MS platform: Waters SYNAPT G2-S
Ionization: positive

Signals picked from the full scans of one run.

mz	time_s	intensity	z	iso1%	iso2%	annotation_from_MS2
350.1801	664	8.6e4	-	-	-
361.2073	664	4.4e4	-	-	-
178.0725	664	2.2e4	-	-	-
163.0604	664	1.2e4	-	-	-
159.0764	664	1.1e4	-	-	-
344.0846	669	5.3e4	-	-	-
369.2124	669	5.1e4	1	17	-
357.2124	669	4.8e4	1	17	-
177.0869	669	1.9e4	-	-	-
130.0502	669	1.3e4	-	-	-
388.1716	669	1.2e4	-	-	-
142.0497	669	1.1e4	-	-	-
631.1472	669	1.0e4	-	-	-
348.0702	673	4.7e6	1	12	2
261.1447	673	4.4e6	-	-	-	C11H21N2O5+
136.0621	673	2.0e6	1	5	-	C5H6N5+
386.0253	673	1.7e5	-	-	-
344.1463	673	1.2e5	-	-	-
550.1251	673	5.7e4	-	-	-
370.0514	673	3.0e4	-	-	-
423.9806	673	1.8e4	-	-	-
250.0935	673	1.6e4	-	-	-
363.0892	673	1.0e4	-	-	-
684.2002	673	7.3e3	-	-	-
180.0882	678	3.1e5	-	-	-
273.1086	678	2.6e4	-	-	-
304.1611	678	2.4e4	-	-	-
291.1184	678	1.6e4	-	-	-
443.9674	678	9.1e3	-	-	-
593.1912	678	8.1e3	-	-	-
137.0461	678	7.3e3	-	-	-
195.0029	682	9.5e4	-	-	-
216.9851	682	2.2e4	-	-	-
225.0870	682	1.6e4	-	-	-
216.0865	682	1.4e4	-	-	-
227.0666	682	1.1e4	-	-	-
176.9943	682	1.1e4	-	-	-
629.8230	682	8.8e3	2	84	-
309.1289	682	8.3e3	-	-	-
288.1075	682	7.8e3	-	-	-
471.1812	682	7.5e3	-	-	-
198.9743	685	3.5e4	-	-	-
422.1253	685	1.0e4	-	-	-
260.1716	690	4.9e4	-	-	-
296.0658	690	2.9e4	-	-	-
493.1625	690	1.6e4	-	-	-
615.1734	690	1.0e4	-	-	-
128.9537	694	2.0e5	-	-	-
365.1050	694	1.7e5	1	13	4
186.9120	694	5.0e4	-	-	-
256.9797	694	4.8e4	-	-	-
316.9205	694	4.5e4	-	-	-
142.9482	694	3.6e4	-	-	-
104.9923	694	3.5e4	-	-	-
280.0917	694	3.2e4	1	10	-
274.9099	694	2.9e4	-	-	-
234.9174	694	2.9e4	-	-	-
340.8816	694	2.3e4	-	-	-
186.9953	694	2.1e4	-	-	-
292.9593	694	2.0e4	-	-	-
268.9147	694	2.0e4	-	-	-
206.9403	694	1.9e4	-	-	-
380.8734	694	1.6e4	-	-	-
221.0186	694	1.6e4	-	-	-
446.8449	694	1.5e4	-	-	-
356.9126	694	1.5e4	-	-	-
305.0835	694	1.4e4	-	-	-
398.9220	694	1.4e4	-	-	-
422.8836	694	1.3e4	-	-	-
124.9376	694	1.3e4	-	-	-
144.9275	694	1.2e4	-	-	-
438.9147	694	1.1e4	-	-	-
250.9488	694	1.1e4	-	-	-
552.8084	694	1.1e4	-	-	-
504.8866	694	8.9e3	-	-	-
528.8476	694	8.3e3	-	-	-
486.8377	694	8.2e3	-	-	-
658.7733	694	7.8e3	-	-	-
226.9045	694	7.7e3	-	-	-
401.2131	694	7.7e3	-	-	-
544.8787	694	7.5e3	-	-	-
568.8398	694	7.4e3	-	-	-
234.9977	699	2.5e4	-	-	-
586.0310	703	4.4e4	-	-	-
364.1209	708	5.8e5	1	12	2	C12H23NNaO10+
380.0945	708	1.9e5	1	11	9
428.0355	708	1.7e5	1	11	-
244.0790	708	4.4e4	-	-	-
296.9532	708	1.1e4	-	-	-
314.9634	708	1.1e4	-	-	-
189.1598	711	2.3e4	-	-	-
246.1556	711	8.2e3	-	-	-
489.1131	715	2.2e5	-	-	-	Citicoline, C14H26N4O11P2 [M+H]+
511.0947	715	9.1e4	-	-	-
668.1548	715	4.8e4	-	-	-
164.9300	715	3.0e4	-	-	-
368.0220	715	2.1e4	-	-	-
244.8961	715	1.1e4	-	-	-
324.1284	720	4.7e5	-	-	-
342.1389	720	3.7e5	1	11	-	C12H24NO10+
306.1179	720	3.5e5	-	-	-	C12H20NO8+
283.0186	720	1.6e5	-	-	-
566.1928	720	1.3e5	1	23	-
162.0761	720	8.8e4	-	-	-
346.0405	720	6.7e4	-	-	-
265.0082	720	5.9e4	-	-	-
180.0868	720	5.7e4	-	-	-
144.0655	720	5.1e4	-	-	-
222.0969	720	3.9e4	-	-	-
305.0005	720	3.4e4	-	-	-
349.0697	720	2.6e4	-	-	-
130.0500	720	2.5e4	-	-	-
702.1260	720	2.3e4	-	-	-
126.0551	720	2.1e4	-	-	-
184.0733	720	1.8e4	-	-	-
424.9577	720	1.2e4	-	-	-
246.0802	720	1.1e4	-	-	-
120.9661	720	9.0e3	-	-	-
273.1079	720	8.3e3	-	-	-
427.0943	724	5.6e4	-	-	-
258.1096	724	1.7e4	-	-	-
425.2381	724	1.5e4	1	25	-
425.1953	724	1.2e4	-	-	-
242.6413	724	7.6e3	2	26	-
484.2746	729	1.6e4	1	29	-
568.1860	733	1.9e4	1	26	-
428.0354	738	3.5e5	1	11	2
508.0011	738	1.7e5	1	10	-
136.0619	738	5.6e4	1	6	-
450.0169	738	4.7e4	-	-	-
529.9824	738	3.4e4	-	-	-
812.4021	738	2.4e4	-	-	-
410.0246	738	1.3e4	-	-	-
465.9903	738	1.0e4	-	-	-
283.0184	741	2.5e5	1	5	-
304.1607	741	1.1e5	-	-	-
633.2323	741	7.4e4	1	25	-
239.1500	741	4.4e4	-	-	-
298.9923	741	2.0e4	-	-	-
265.0077	741	1.6e4	-	-	-
615.2217	741	1.5e4	-	-	-
109.0285	741	7.4e3	-	-	-
171.1491	745	1.6e4	1	13	-
188.1755	745	1.2e4	-	-	-
100.0758	745	9.7e3	-	-	-
584.1567	745	8.9e3	-	-	-
775.2095	750	4.2e5	1	29	-
348.0696	750	9.4e4	1	12	-
757.1984	750	7.3e4	-	-	-
788.8857	750	1.9e4	2	71	-
427.0937	750	1.5e4	-	-	-
613.1573	754	7.2e6	1	31	-
484.1150	754	1.6e6	-	-	-
355.0734	754	6.4e5	-	-	-
635.1389	754	6.2e5	-	-	-
651.1126	754	3.5e5	-	-	-
130.0499	754	1.8e5	-	-	-
486.1131	754	1.5e5	-	-	-
231.0434	754	8.9e4	-	-	-
308.0888	754	8.1e4	-	-	-
177.0328	754	2.3e4	-	-	-
179.0483	754	2.2e4	-	-	-
421.0834	754	1.7e4	-	-	-
526.1721	759	1.9e5	-	-	-
486.1798	759	1.3e5	1	19	-	C18H32NO14+
504.1904	759	9.8e4	1	18	-	C18H34NO15+
542.1458	759	9.1e4	-	-	-
162.0761	759	2.2e4	-	-	-
324.1278	759	2.1e4	-	-	-
342.1387	759	1.2e4	-	-	-
144.0653	759	1.1e4	-	-	-
527.1565	763	3.1e6	1	18	4
543.1301	763	1.7e6	1	18	10
180.0875	763	2.9e4	-	-	-
325.1123	763	2.2e4	-	-	-
145.0497	763	1.4e4	-	-	-
163.0600	763	1.1e4	-	-	-
272.1710	763	9.9e3	-	-	-
130.0862	768	1.8e4	-	-	-
508.0003	768	1.8e4	-	-	-
664.7823	771	1.6e4	2	72	-
232.0364	780	1.8e4	-	-	-
151.0866	780	1.0e4	-	-	-
787.2351	784	2.1e4	-	-	-
771.2610	784	1.7e4	-	-	-
431.2342	784	1.1e4	-	-	-
833.2383	784	8.4e3	-	-	-
184.0735	789	2.1e6	1	4	1	C5H15NO4P+
367.1385	789	3.0e5	-	-	-
124.9999	789	1.2e5	-	-	-
104.1071	789	8.3e4	-	-	-
222.0289	789	2.6e4	-	-	-
206.0551	789	2.4e4	-	-	-
146.9818	789	1.4e4	-	-	-
262.0503	792	3.3e4	-	-	-
329.1925	792	1.7e4	-	-	-
295.1492	797	1.3e4	-	-	-
542.1455	805	7.7e4	-	-	-
526.1718	805	4.4e4	-	-	-
504.1900	805	2.8e4	-	-	-
